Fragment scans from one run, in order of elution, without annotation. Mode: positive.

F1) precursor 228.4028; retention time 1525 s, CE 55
50.152 | 664,
52.037 | 656,
61.740 | 695,
67.637 | 787,
69.901 | 902,
91.752 | 999,
110.565 | 745,
131.830 | 736

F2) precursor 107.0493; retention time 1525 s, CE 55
60.607 | 999,
68.408 | 891,
85.894 | 828

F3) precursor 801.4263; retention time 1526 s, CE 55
62.051 | 593,
204.914 | 739,
446.370 | 747,
730.717 | 749,
737.769 | 999

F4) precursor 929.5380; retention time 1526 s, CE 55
74.875 | 698,
91.125 | 824,
91.988 | 772,
128.985 | 845,
133.043 | 817,
165.913 | 712,
528.719 | 999,
643.777 | 884,
710.744 | 927,
802.888 | 977

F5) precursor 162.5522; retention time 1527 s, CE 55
52.116 | 976,
55.299 | 879,
57.627 | 999,
67.119 | 936,
75.223 | 934,
76.638 | 996

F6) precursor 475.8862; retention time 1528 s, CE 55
148.189 | 801,
151.896 | 863,
164.088 | 999,
278.253 | 833,
356.356 | 761

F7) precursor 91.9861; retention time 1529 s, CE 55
52.391 | 908,
55.544 | 829,
56.511 | 848,
57.289 | 804,
58.121 | 778,
58.778 | 938,
62.319 | 999,
77.459 | 823

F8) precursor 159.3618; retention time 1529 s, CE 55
52.032 | 655,
54.058 | 622,
57.891 | 738,
63.998 | 635,
66.024 | 768,
68.060 | 750,
69.969 | 664,
70.920 | 647,
71.893 | 697,
72.083 | 701,
76.010 | 739,
79.872 | 746,
80.002 | 609,
83.909 | 741,
91.018 | 736,
91.907 | 772,
93.884 | 670,
95.106 | 751,
100.011 | 702,
106.858 | 800,
115.941 | 717,
120.878 | 678,
120.887 | 874,
120.911 | 727,
136.986 | 695,
137.178 | 728,
138.157 | 889,
140.946 | 999,
140.957 | 767,
142.910 | 734,
147.977 | 885

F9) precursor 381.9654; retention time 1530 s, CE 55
63.356 | 755,
68.499 | 844,
71.426 | 898,
73.902 | 963,
100.585 | 910,
248.361 | 999

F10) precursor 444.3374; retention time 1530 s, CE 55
52.481 | 683,
89.823 | 791,
164.910 | 823,
223.400 | 797,
232.643 | 764,
240.059 | 999,
412.219 | 983

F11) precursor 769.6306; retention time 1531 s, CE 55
70.056 | 549,
112.962 | 688,
116.018 | 745,
222.190 | 834,
354.020 | 698,
739.880 | 999

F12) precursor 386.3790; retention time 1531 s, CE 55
66.906 | 705,
119.925 | 853,
372.288 | 990,
381.442 | 999

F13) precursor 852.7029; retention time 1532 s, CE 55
69.889 | 778,
225.015 | 857,
414.778 | 872,
544.161 | 977,
559.260 | 812,
670.539 | 767,
723.985 | 876,
786.696 | 999

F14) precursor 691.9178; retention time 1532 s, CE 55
70.953 | 733,
190.935 | 981,
220.049 | 891,
353.100 | 913,
447.239 | 999

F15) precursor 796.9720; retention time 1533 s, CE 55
62.006 | 826,
66.466 | 776,
70.767 | 796,
85.401 | 865,
88.797 | 999,
89.319 | 833,
96.483 | 839,
166.717 | 900,
519.466 | 986

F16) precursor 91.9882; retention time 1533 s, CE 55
50.976 | 840,
51.273 | 823,
52.736 | 841,
55.524 | 896,
63.224 | 840,
79.150 | 999

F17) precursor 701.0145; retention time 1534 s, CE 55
104.108 | 900,
129.161 | 886,
134.128 | 775,
140.058 | 794,
147.146 | 889,
168.987 | 999,
296.253 | 967

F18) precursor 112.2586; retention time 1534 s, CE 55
59.317 | 958,
63.553 | 869,
77.973 | 854,
86.790 | 999

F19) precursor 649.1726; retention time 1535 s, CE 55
62.935 | 728,
65.943 | 665,
66.026 | 840,
81.881 | 694,
91.982 | 794,
185.776 | 971,
480.787 | 962,
611.854 | 999

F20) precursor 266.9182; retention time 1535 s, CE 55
58.941 | 786,
61.617 | 822,
76.577 | 784,
76.777 | 825,
79.800 | 721,
83.000 | 733,
87.841 | 824,
93.567 | 750,
99.431 | 822,
107.561 | 758,
109.311 | 914,
117.077 | 830,
138.371 | 875,
228.700 | 999

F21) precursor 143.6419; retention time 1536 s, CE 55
59.168 | 881,
76.779 | 998,
80.296 | 821,
121.670 | 880,
130.452 | 999

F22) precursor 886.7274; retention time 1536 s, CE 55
64.075 | 723,
101.962 | 737,
145.028 | 931,
185.947 | 999,
341.419 | 865

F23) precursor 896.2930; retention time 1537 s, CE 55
74.888 | 757,
237.953 | 987,
376.671 | 999,
435.352 | 967,
557.046 | 914

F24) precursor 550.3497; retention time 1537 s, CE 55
116.959 | 865,
172.176 | 898,
225.113 | 883,
278.902 | 823,
341.869 | 999,
448.326 | 990

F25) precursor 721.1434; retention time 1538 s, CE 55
54.659 | 767,
56.292 | 919,
63.947 | 848,
66.144 | 848,
89.727 | 809,
136.408 | 933,
146.059 | 971,
148.068 | 999

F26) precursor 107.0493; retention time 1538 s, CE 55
52.966 | 751,
55.966 | 864,
55.968 | 798,
56.910 | 817,
61.907 | 802,
64.007 | 782,
74.924 | 999,
75.946 | 943,
86.979 | 761,
93.035 | 956,
98.957 | 879,
99.858 | 811,
105.093 | 870

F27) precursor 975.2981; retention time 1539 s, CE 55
77.255 | 926,
222.463 | 949,
353.534 | 999,
932.541 | 965

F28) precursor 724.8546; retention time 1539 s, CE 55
63.915 | 523,
91.861 | 815,
308.172 | 779,
538.470 | 999,
637.993 | 858

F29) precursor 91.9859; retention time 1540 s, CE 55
50.088 | 715,
57.077 | 700,
76.690 | 905,
88.120 | 999

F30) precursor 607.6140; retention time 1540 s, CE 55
89.969 | 809,
94.113 | 835,
96.877 | 806,
134.053 | 922,
146.986 | 967,
154.868 | 775,
159.165 | 975,
220.834 | 862,
247.912 | 873,
349.219 | 939,
386.197 | 999,
589.366 | 996

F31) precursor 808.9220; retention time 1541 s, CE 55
58.547 | 772,
59.275 | 825,
83.680 | 918,
107.607 | 959,
129.060 | 999,
240.264 | 911,
240.857 | 982

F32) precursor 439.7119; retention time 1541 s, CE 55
83.711 | 774,
130.948 | 872,
141.266 | 793,
158.455 | 809,
185.685 | 876,
315.534 | 999,
317.227 | 947,
435.779 | 984

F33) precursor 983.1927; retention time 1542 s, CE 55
94.914 | 654,
141.852 | 645,
182.777 | 816,
676.071 | 999,
778.703 | 802

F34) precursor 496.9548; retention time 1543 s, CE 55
53.420 | 793,
69.209 | 851,
72.498 | 759,
75.680 | 764,
77.404 | 999,
86.284 | 803,
91.510 | 877,
103.633 | 854,
116.327 | 986,
250.668 | 877

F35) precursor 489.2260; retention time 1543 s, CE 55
61.010 | 727,
205.069 | 999,
286.048 | 815,
441.087 | 848

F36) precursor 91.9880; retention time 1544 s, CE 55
74.554 | 999,
81.584 | 940

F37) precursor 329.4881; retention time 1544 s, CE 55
52.254 | 708,
65.871 | 724,
91.563 | 697,
129.550 | 762,
154.072 | 890,
158.612 | 807,
170.763 | 999,
304.105 | 859

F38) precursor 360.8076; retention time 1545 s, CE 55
174.016 | 820,
216.867 | 745,
327.994 | 999,
350.036 | 796

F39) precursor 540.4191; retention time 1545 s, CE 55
51.478 | 856,
51.775 | 774,
132.338 | 974,
149.109 | 946,
176.559 | 958,
246.387 | 958,
265.309 | 963,
312.207 | 999

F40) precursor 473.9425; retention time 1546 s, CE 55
50.695 | 636,
51.171 | 699,
52.831 | 773,
63.520 | 825,
85.729 | 918,
87.018 | 890,
93.298 | 861,
107.641 | 899,
158.218 | 999,
199.296 | 865,
200.319 | 865,
234.949 | 833

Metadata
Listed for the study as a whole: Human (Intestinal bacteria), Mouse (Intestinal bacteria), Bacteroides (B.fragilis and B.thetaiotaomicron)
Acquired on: Thermo Q-Exactive HF
Study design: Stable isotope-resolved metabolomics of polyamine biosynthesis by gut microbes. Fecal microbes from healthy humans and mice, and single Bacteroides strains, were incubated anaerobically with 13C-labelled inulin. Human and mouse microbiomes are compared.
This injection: treatment: 13C-labelled inulin tracer; method: Fmoc-derivatization-LC-HRMS; time: 24 h; material: culture medium supernatant
Dataset: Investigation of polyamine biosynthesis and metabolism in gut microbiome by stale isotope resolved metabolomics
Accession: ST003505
